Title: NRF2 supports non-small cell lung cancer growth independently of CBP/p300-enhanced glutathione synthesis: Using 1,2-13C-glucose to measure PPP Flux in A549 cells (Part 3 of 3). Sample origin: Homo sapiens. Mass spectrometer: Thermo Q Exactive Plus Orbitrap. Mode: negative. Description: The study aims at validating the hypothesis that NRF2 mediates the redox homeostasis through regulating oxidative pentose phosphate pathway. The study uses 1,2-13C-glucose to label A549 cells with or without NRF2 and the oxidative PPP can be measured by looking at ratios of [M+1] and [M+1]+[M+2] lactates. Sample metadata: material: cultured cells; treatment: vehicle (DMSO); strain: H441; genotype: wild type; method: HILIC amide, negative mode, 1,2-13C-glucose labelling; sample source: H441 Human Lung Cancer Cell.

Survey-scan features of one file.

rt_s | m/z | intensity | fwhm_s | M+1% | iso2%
223 | 101.023 | 1.2e6 | 8 | - | -
223 | 85.028 | 3.3e5 | 7 | - | -
223 | 131.034 | 6.3e5 | 5 | - | -
223 | 217.119 | 5.3e5 | 2 | - | -
223 | 134.894 | 1.1e6 | 1 | - | -
223 | 266.088 | 4.6e5 | 3 | - | -
223 | 142.050 | 4.6e5 | 3 | - | -
223 | 220.082 | 3.8e5 | 3 | - | -
224 | 152.995 | 1.5e6 | 2 | - | -
224 | 212.023 | 1.3e6 | 2 | 10 | -
224 | 214.030 | 9.3e5 | 2 | - | -
224 | 144.066 | 4.1e5 | 4 | - | -
224 | 137.035 | 3.4e5 | 3 | - | -
224 | 75.008 | 4.4e6 | 2 | - | -
224 | 255.072 | 1.8e6 | 2 | 11 | -
224 | 328.107 | 1.6e6 | 5 | - | -
224 | 102.018 | 8.8e5 | 2 | - | -
224 | 116.927 | 8.5e5 | 2 | - | -
224 | 257.079 | 7.8e5 | 2 | - | -
224 | 296.099 | 6.4e5 | 2 | 17 | -
224 | 148.051 | 6.1e5 | 1 | - | -
224 | 211.001 | 4.3e5 | 2 | - | -
224 | 215.014 | 3.8e5 | 2 | - | -
224 | 114.935 | 2.8e6 | 8 | 2 | 44
224 | 88.003 | 1.9e6 | 2 | - | -
224 | 134.894 | 1.3e6 | 1 | - | -
224 | 212.004 | 7.4e5 | 2 | - | -
224 | 115.039 | 5.8e5 | 17 | - | -
224 | 209.066 | 5.3e5 | 7 | - | -
224 | 337.906 | 5.1e5 | 13 | - | -
224 | 136.891 | 4.7e5 | 2 | - | -
224 | 213.008 | 4.6e5 | 2 | - | -
224 | 301.105 | 3.1e5 | 3 | - | -
225 | 121.041 | 1.9e6 | 3 | 4 | -
225 | 244.044 | 3.2e5 | 2 | - | -
225 | 116.034 | 3.5e6 | 3 | 6 | 17
225 | 98.024 | 1.9e6 | 3 | 5 | 15
225 | 326.110 | 1.9e6 | 2 | 14 | -
225 | 367.136 | 6.3e5 | 2 | 19 | -
225 | 356.120 | 6.1e5 | 2 | 18 | -
225 | 125.899 | 5.7e5 | 6 | - | -
225 | 92.033 | 4.3e5 | 8 | - | -
225 | 369.143 | 3.7e5 | 2 | - | -
225 | 74.024 | 2.0e6 | 2 | 4 | -
225 | 315.081 | 1.6e6 | 2 | 14 | 29
225 | 331.055 | 1.3e6 | 2 | 14 | 28
225 | 328.116 | 8.7e5 | 2 | 19 | 76
225 | 104.034 | 7.6e5 | 2 | - | -
225 | 258.060 | 7.1e5 | 3 | 13 | -
225 | 84.044 | 5.5e5 | 2 | - | -
225 | 317.088 | 5.1e5 | 2 | - | -
225 | 149.046 | 3.6e5 | 5 | - | -
225 | 276.040 | 3.5e5 | 2 | - | -
226 | 214.033 | 1.3e6 | 3 | - | -
226 | 228.049 | 8.9e5 | 3 | 9 | 18
226 | 260.066 | 5.3e5 | 2 | - | -
226 | 230.007 | 4.7e5 | 3 | - | -
226 | 231.023 | 4.6e5 | 3 | - | -
226 | 246.997 | 3.7e5 | 2 | - | -
226 | 274.034 | 3.7e5 | 3 | - | -
226 | 116.071 | 6.4e5 | 2 | - | -
227 | 65.013 | 1.5e6 | 5 | - | -
227 | 230.047 | 5.8e5 | 3 | 10 | -
227 | 232.005 | 4.2e5 | 4 | - | -
227 | 112.051 | 3.2e5 | 10 | - | -
227 | 246.021 | 3.2e5 | 4 | - | -
227 | 216.031 | 1.0e6 | 3 | 9 | -
227 | 253.056 | 4.5e5 | 3 | - | -
228 | 157.011 | 6.2e5 | 3 | - | -
228 | 61.987 | 1.7e6 | 4 | - | -
228 | 119.016 | 7.2e5 | 7 | - | -
228 | 172.957 | 4.4e5 | 7 | - | -
228 | 159.018 | 4.4e5 | 3 | - | -
228 | 171.027 | 4.4e5 | 3 | - | -
228 | 135.970 | 4.3e5 | 7 | - | -
228 | 83.024 | 4.3e5 | 13 | - | -
228 | 82.953 | 3.2e5 | 4 | - | -
229 | 125.899 | 5.3e5 | 4 | - | -
229 | 129.038 | 4.9e6 | 1 | 13 | 9
229 | 326.082 | 4.2e5 | 2 | - | -
229 | 256.023 | 4.1e5 | 2 | - | -
229 | 61.017 | 2.9e6 | 6 | - | -
229 | 240.049 | 1.5e6 | 2 | 11 | -
229 | 155.001 | 9.3e5 | 12 | - | -
229 | 299.068 | 6.7e5 | 2 | 14 | -
230 | 168.989 | 5.1e6 | 15 | 4 | -
230 | 338.110 | 2.9e6 | 2 | - | -
230 | 295.034 | 2.3e6 | 2 | 11 | 8
230 | 196.022 | 2.1e6 | 2 | 9 | -
230 | 210.038 | 2.0e6 | 2 | 10 | -
230 | 123.901 | 1.7e6 | 7 | - | -
230 | 213.012 | 1.7e6 | 2 | - | -
230 | 308.099 | 1.5e6 | 2 | 16 | -
230 | 339.113 | 1.2e6 | 2 | - | -
230 | 340.116 | 1.2e6 | 2 | - | -
230 | 242.056 | 9.6e5 | 2 | 10 | -
230 | 211.996 | 7.2e5 | 2 | - | -
230 | 228.987 | 5.3e5 | 2 | - | -
230 | 336.094 | 5.0e5 | 2 | - | -
230 | 185.993 | 4.9e5 | 2 | - | -
230 | 341.119 | 4.6e5 | 2 | - | -
230 | 266.070 | 3.6e5 | 2 | - | -
230 | 130.041 | 3.4e6 | 2 | 12 | 7
230 | 65.013 | 1.5e6 | 9 | - | -
230 | 226.012 | 7.7e5 | 2 | - | -
230 | 125.899 | 4.1e5 | 3 | - | -
230 | 315.143 | 6.6e5 | 2 | - | -
230 | 310.106 | 4.2e6 | 2 | 10 | 5
230 | 183.078 | 4.1e6 | 1 | 5 | -
230 | 312.121 | 2.9e6 | 2 | 10 | 6
230 | 291.006 | 1.4e6 | 1 | - | -
230 | 271.104 | 1.1e6 | 1 | - | -
230 | 273.110 | 9.6e5 | 1 | - | -
230 | 330.123 | 7.4e5 | 1 | - | -
230 | 157.993 | 4.7e5 | 8 | - | -
230 | 330.114 | 3.8e5 | 2 | - | -
230 | 273.102 | 3.3e5 | 1 | - | -
230 | 219.045 | 3.2e5 | 2 | - | -
231 | 153.066 | 3.8e6 | 1 | 15 | -
231 | 155.073 | 3.2e6 | 2 | 11 | 12
231 | 275.032 | 3.0e6 | 1 | - | -
231 | 112.985 | 2.6e6 | 1 | - | -
231 | 217.048 | 1.0e6 | 2 | - | -
231 | 219.055 | 3.5e5 | 2 | - | -
231 | 111.083 | 3.1e5 | 1 | - | -
231 | 334.082 | 7.6e5 | 1 | - | -
231 | 335.085 | 3.8e5 | 1 | - | -
231 | 132.029 | 1.1e6 | 2 | - | -
231 | 191.994 | 9.7e5 | 4 | - | -
231 | 306.087 | 4.2e6 | 3 | 7 | 29
231 | 347.044 | 8.2e5 | 2 | - | -
231 | 136.891 | 3.7e5 | 1 | - | -
231 | 203.067 | 3.3e5 | 4 | - | -
232 | 81.952 | 1.2e6 | 3 | - | -
232 | 106.980 | 8.4e5 | 2 | - | -
232 | 165.019 | 8.1e5 | 2 | - | -
232 | 134.894 | 5.6e5 | 1 | - | -
232 | 273.000 | 5.6e5 | 3 | - | -
232 | 125.956 | 4.0e5 | 4 | - | -
232 | 157.086 | 3.2e5 | 16 | - | -
232 | 624.067 | 1.8e6 | 1 | - | -
232 | 280.988 | 9.6e5 | 2 | - | -
232 | 521.033 | 7.6e5 | 2 | - | -
232 | 374.037 | 6.8e5 | 1 | - | -
232 | 250.020 | 6.3e5 | 2 | - | -
232 | 121.028 | 3.8e5 | 13 | - | -
232 | 537.007 | 1.8e6 | 2 | 17 | 28
232 | 127.075 | 3.5e5 | 3 | - | -
232 | 185.118 | 3.3e5 | 5 | - | -
233 | 206.010 | 2.3e6 | 4 | - | -
233 | 171.065 | 1.3e6 | 2 | - | -
233 | 119.975 | 6.1e5 | 2 | - | -
233 | 272.008 | 3.7e5 | 3 | - | -
233 | 249.970 | 3.3e5 | 20 | - | -
233 | 128.006 | 3.2e5 | 2 | - | -
233 | 125.003 | 4.0e6 | 3 | 8 | 27
233 | 288.067 | 1.1e6 | 1 | - | -
233 | 288.056 | 5.9e5 | 1 | - | -
233 | 94.980 | 4.4e5 | 6 | - | -
233 | 433.975 | 3.9e5 | 3 | - | -
233 | 347.546 | 3.5e5 | 3 | - | -
233 | 304.071 | 2.4e6 | 2 | - | -
233 | 311.115 | 4.6e6 | 1 | - | -
233 | 217.039 | 2.9e6 | 2 | - | -
233 | 362.137 | 2.4e6 | 1 | - | -
233 | 348.097 | 1.0e6 | 1 | - | -
233 | 449.949 | 9.4e5 | 1 | - | -
233 | 219.036 | 9.0e5 | 2 | - | -
233 | 360.130 | 8.5e5 | 1 | - | -
233 | 95.980 | 7.6e5 | 3 | - | -
233 | 215.032 | 7.5e5 | 1 | - | -
233 | 187.108 | 6.9e5 | 1 | - | -
233 | 114.055 | 4.5e5 | 13 | - | -
234 | 179.055 | 5.0e6 | 2 | 6 | -
234 | 116.034 | 4.6e6 | 2 | 7 | 18
234 | 207.968 | 4.5e6 | 2 | - | -
234 | 303.179 | 3.9e6 | 1 | - | -
234 | 145.041 | 3.4e6 | 2 | - | -
234 | 227.068 | 3.0e6 | 1 | - | -
234 | 124.052 | 2.6e6 | 1 | - | -
234 | 271.095 | 2.5e6 | 1 | - | -
234 | 296.135 | 2.2e6 | 1 | - | -
234 | 148.043 | 1.5e6 | 2 | - | -
234 | 241.084 | 1.4e6 | 2 | - | -
234 | 98.024 | 1.3e6 | 3 | - | -
234 | 273.102 | 1.3e6 | 1 | - | -
234 | 330.114 | 1.2e6 | 1 | - | -
234 | 222.076 | 1.2e6 | 1 | - | -
234 | 367.174 | 1.2e6 | 1 | - | -
234 | 279.042 | 1.2e6 | 1 | - | -
234 | 146.081 | 9.6e5 | 1 | - | -
234 | 87.008 | 9.0e5 | 2 | - | -
234 | 276.132 | 8.9e5 | 1 | - | -
234 | 143.034 | 7.1e5 | 2 | - | -
234 | 225.061 | 6.8e5 | 2 | - | -
234 | 278.139 | 6.7e5 | 1 | - | -
234 | 150.048 | 6.0e5 | 1 | - | -
234 | 105.048 | 5.8e5 | 2 | - | -
234 | 131.034 | 5.7e5 | 2 | - | -
234 | 187.072 | 5.5e5 | 1 | - | -
234 | 239.077 | 5.5e5 | 3 | - | -
234 | 343.037 | 5.0e5 | 1 | - | -
234 | 224.073 | 4.3e5 | 2 | - | -
234 | 151.051 | 4.2e5 | 1 | - | -
234 | 269.088 | 3.7e5 | 1 | - | -
234 | 149.045 | 3.6e5 | 1 | - | -
234 | 197.939 | 3.6e5 | 1 | - | -
234 | 123.059 | 3.2e5 | 1 | - | -
234 | 325.312 | 3.1e5 | 1 | - | -
234 | 163.051 | 4.9e6 | 2 | - | -
234 | 71.013 | 3.8e6 | 2 | 10 | -
234 | 101.023 | 3.3e6 | 3 | 11 | -
234 | 73.019 | 3.2e6 | 2 | - | -
234 | 124.065 | 2.6e6 | 2 | - | -
234 | 103.030 | 2.1e6 | 3 | - | -
234 | 117.048 | 1.8e6 | 1 | - | -
234 | 232.105 | 1.7e6 | 2 | - | -
234 | 185.093 | 1.7e6 | 1 | - | -
234 | 113.023 | 1.6e6 | 2 | - | -
234 | 93.048 | 1.4e6 | 2 | - | -
234 | 133.041 | 1.3e6 | 2 | - | -
234 | 161.045 | 1.3e6 | 2 | - | -
234 | 61.025 | 1.3e6 | 2 | - | -
234 | 167.082 | 1.1e6 | 2 | - | -
234 | 73.025 | 1.0e6 | 2 | - | -
234 | 92.042 | 1.0e6 | 2 | - | -
234 | 246.121 | 8.6e5 | 1 | - | -
234 | 86.032 | 7.3e5 | 2 | - | -
234 | 72.019 | 7.3e5 | 2 | - | -
234 | 168.089 | 7.0e5 | 1 | - | -
234 | 265.066 | 6.5e5 | 1 | - | -
234 | 114.027 | 5.6e5 | 2 | - | -
234 | 74.032 | 5.4e5 | 2 | - | -
234 | 87.035 | 5.4e5 | 2 | - | -
234 | 104.042 | 5.1e5 | 1 | - | -
234 | 97.019 | 4.5e5 | 2 | - | -
234 | 85.028 | 4.4e5 | 2 | - | -
234 | 127.030 | 4.2e5 | 3 | - | -
234 | 269.249 | 3.4e5 | 11 | - | -
234 | 200.033 | 1.4e6 | 3 | - | -
234 | 278.044 | 1.3e6 | 3 | - | -
234 | 417.939 | 9.7e5 | 2 | - | -
234 | 403.923 | 7.7e5 | 1 | - | -
234 | 198.074 | 6.5e5 | 1 | - | -
234 | 319.962 | 5.7e5 | 1 | - | -
234 | 73.028 | 4.8e5 | 20 | - | -
234 | 515.916 | 4.7e5 | 1 | - | -
234 | 501.900 | 4.2e5 | 1 | - | -
234 | 166.076 | 3.9e5 | 2 | - | -
234 | 132.037 | 3.5e5 | 1 | - | -
235 | 61.017 | 3.6e6 | 5 | 2 | -
235 | 214.048 | 3.4e6 | 3 | 10 | 7
235 | 156.981 | 9.5e5 | 5 | - | -
235 | 264.028 | 6.1e5 | 3 | - | -
235 | 156.928 | 1.1e6 | 1 | - | -
235 | 218.022 | 5.7e5 | 3 | - | -
235 | 214.012 | 4.8e5 | 2 | - | -
235 | 410.003 | 4.2e5 | 3 | - | -
236 | 296.126 | 3.9e5 | 5 | - | -
236 | 158.994 | 2.0e6 | 2 | - | -
237 | 198.017 | 4.4e6 | 3 | 10 | 9
237 | 130.957 | 9.8e5 | 8 | - | -
237 | 187.001 | 6.4e5 | 7 | - | -
237 | 117.065 | 5.4e5 | 4 | - | -
237 | 295.995 | 3.8e5 | 2 | - | -
237 | 407.988 | 2.7e6 | 3 | 14 | 17
237 | 393.972 | 1.2e6 | 3 | - | -
237 | 491.949 | 1.0e6 | 3 | 13 | 21
237 | 647.880 | 5.4e5 | 5 | - | -
237 | 134.942 | 4.8e5 | 7 | - | -
237 | 589.927 | 4.2e5 | 3 | - | -
237 | 267.076 | 3.3e5 | 2 | - | -
237 | 115.030 | 3.7e6 | 3 | - | -
237 | 422.891 | 3.1e6 | 6 | 10 | 38
237 | 550.898 | 2.9e6 | 5 | 17 | 18
237 | 632.861 | 2.4e6 | 5 | - | -
237 | 256.966 | 2.3e6 | 6 | - | -
237 | 536.882 | 1.9e6 | 5 | 15 | 17
237 | 505.965 | 1.8e6 | 3 | 18 | 25
237 | 132.945 | 1.5e6 | 7 | - | -
237 | 520.868 | 1.4e6 | 6 | - | -
237 | 310.010 | 1.1e6 | 3 | - | -
237 | 618.845 | 1.0e6 | 4 | - | -
237 | 326.912 | 9.5e5 | 6 | - | -
237 | 139.975 | 8.4e5 | 6 | - | -
237 | 603.942 | 7.6e5 | 3 | - | -
237 | 535.887 | 6.1e5 | 6 | - | -
237 | 196.059 | 5.5e5 | 4 | - | -
237 | 746.852 | 5.1e5 | 4 | - | -
237 | 60.990 | 3.4e5 | 3 | - | -
237 | 650.874 | 3.3e5 | 3 | - | -
237 | 701.919 | 3.2e5 | 3 | - | -
237 | 324.914 | 4.6e6 | 6 | - | -
237 | 408.875 | 8.0e5 | 5 | - | -
237 | 328.901 | 4.5e5 | 2 | - | -
237 | 86.032 | 3.2e5 | 3 | - | -
238 | 454.918 | 6.5e5 | 5 | - | -
238 | 522.866 | 5.3e5 | 6 | - | -
238 | 170.997 | 3.3e5 | 2 | - | -
238 | 549.903 | 1.1e6 | 5 | - | -
238 | 634.859 | 1.1e6 | 5 | 20 | -
238 | 310.898 | 5.2e5 | 5 | - | -
238 | 732.837 | 4.6e5 | 4 | - | -
238 | 506.852 | 3.9e5 | 4 | - | -
238 | 646.877 | 3.2e6 | 5 | - | -
238 | 744.854 | 9.0e5 | 5 | 18 | -
238 | 730.838 | 6.9e5 | 6 | - | -
238 | 440.903 | 4.8e5 | 6 | - | -
238 | 633.864 | 3.5e5 | 4 | - | -
238 | 93.048 | 5.8e5 | 2 | - | -
238 | 73.025 | 5.3e5 | 2 | - | -
238 | 118.930 | 4.9e5 | 8 | - | -
238 | 620.844 | 4.0e5 | 6 | - | -
239 | 61.017 | 3.3e6 | 1 | - | -
239 | 255.971 | 1.2e6 | 6 | - | -
239 | 226.936 | 1.1e6 | 7 | - | -
239 | 116.042 | 5.6e5 | 2 | - | -
239 | 439.908 | 4.4e5 | 5 | - | -
239 | 344.098 | 3.3e5 | 4 | - | -
239 | 158.994 | 2.3e6 | 5 | - | -
239 | 156.984 | 2.2e6 | 6 | - | -
239 | 156.995 | 1.6e6 | 7 | - | -
239 | 648.875 | 1.4e6 | 5 | - | -
239 | 72.019 | 3.9e5 | 2 | - | -
239 | 356.941 | 6.1e5 | 6 | - | -
240 | 532.925 | 9.8e5 | 7 | - | -
240 | 157.001 | 5.6e5 | 6 | - | -
240 | 157.005 | 3.2e5 | 6 | - | -
240 | 434.948 | 2.5e6 | 6 | - | -
240 | 156.928 | 1.5e6 | 4 | - | -
240 | 630.903 | 4.6e5 | 5 | - | -
241 | 156.984 | 1.7e6 | 2 | - | -
241 | 436.946 | 4.8e5 | 5 | - | -
241 | 406.917 | 3.2e5 | 9 | - | -
241 | 336.971 | 3.0e6 | 8 | 10 | 18
241 | 238.994 | 1.8e6 | 6 | 8 | -
241 | 322.956 | 1.4e6 | 9 | 10 | -
241 | 420.933 | 1.2e6 | 8 | - | -
241 | 616.887 | 3.7e5 | 4 | - | -
241 | 518.910 | 5.9e5 | 8 | - | -
241 | 435.952 | 3.4e5 | 4 | - | -
241 | 171.102 | 3.1e5 | 13 | - | -
242 | 224.978 | 8.0e5 | 4 | - | -
242 | 310.957 | 3.5e5 | 4 | - | -
242 | 308.940 | 3.1e5 | 4 | - | -
242 | 130.086 | 2.5e6 | 2 | - | -
242 | 135.029 | 1.8e6 | 1 | - | -
242 | 418.975 | 4.0e5 | 2 | - | -
243 | 112.984 | 1.2e6 | 3 | - | -
243 | 157.052 | 5.6e5 | 1 | - | -
243 | 137.035 | 3.6e5 | 1 | - | -
243 | 196.059 | 8.2e5 | 3 | - | -
243 | 113.023 | 4.3e5 | 4 | 15 | -
243 | 114.935 | 1.6e6 | 8 | - | -
243 | 116.933 | 7.1e5 | 8 | - | -
243 | 138.039 | 6.4e5 | 1 | - | -
243 | 119.034 | 1.7e6 | 4 | 7 | 6
243 | 183.078 | 7.0e5 | 4 | - | -
244 | 181.071 | 2.0e6 | 4 | 8 | -
244 | 263.097 | 9.5e5 | 3 | 14 | 7
244 | 209.066 | 7.5e5 | 3 | 12 | -
244 | 182.043 | 3.2e5 | 4 | - | -
244 | 182.056 | 7.7e5 | 2 | - | -
244 | 180.033 | 4.9e5 | 3 | - | -
244 | 233.007 | 4.1e5 | 3 | - | -
244 | 181.028 | 5.1e5 | 2 | - | -
244 | 139.050 | 4.6e5 | 2 | - | -
244 | 218.991 | 3.3e5 | 3 | - | -
244 | 105.018 | 8.4e5 | 6 | - | -
245 | 112.984 | 1.9e6 | 3 | - | -
245 | 249.977 | 6.0e5 | 8 | - | -
245 | 245.043 | 4.8e5 | 3 | - | -
245 | 91.030 | 4.7e6 | 4 | - | -
245 | 130.086 | 2.4e6 | 5 | - | -
245 | 87.008 | 4.2e5 | 8 | - | -
245 | 121.028 | 3.2e5 | 12 | - | -
246 | 123.901 | 1.4e6 | 4 | - | -
246 | 255.233 | 1.1e6 | 13 | - | -
246 | 283.264 | 8.7e5 | 12 | - | -
246 | 235.981 | 4.2e5 | 5 | - | -
246 | 141.010 | 3.6e5 | 6 | - | -
246 | 125.899 | 4.8e5 | 3 | - | -
246 | 83.024 | 3.9e5 | 6 | - | -
246 | 227.201 | 3.1e5 | 10 | - | -
247 | 61.987 | 8.5e5 | 3 | - | -
247 | 172.957 | 5.2e5 | 7 | - | -
247 | 94.979 | 3.8e5 | 8 | - | -
247 | 168.989 | 4.6e6 | 7 | 4 | -
247 | 212.979 | 1.6e6 | 7 | - | -
247 | 155.001 | 1.4e6 | 10 | - | -
247 | 119.016 | 1.2e6 | 8 | - | -
247 | 117.018 | 5.3e5 | 5 | - | -
247 | 125.899 | 4.6e5 | 2 | - | -
247 | 305.023 | 4.2e5 | 4 | - | -
247 | 247.044 | 4.1e5 | 4 | - | -
247 | 138.039 | 3.9e6 | 5 | 4 | -
247 | 293.049 | 3.0e6 | 4 | 18 | 18
247 | 220.007 | 1.5e6 | 3 | 12 | -
247 | 243.019 | 4.1e5 | 2 | - | -
247 | 75.008 | 1.3e6 | 6 | - | -
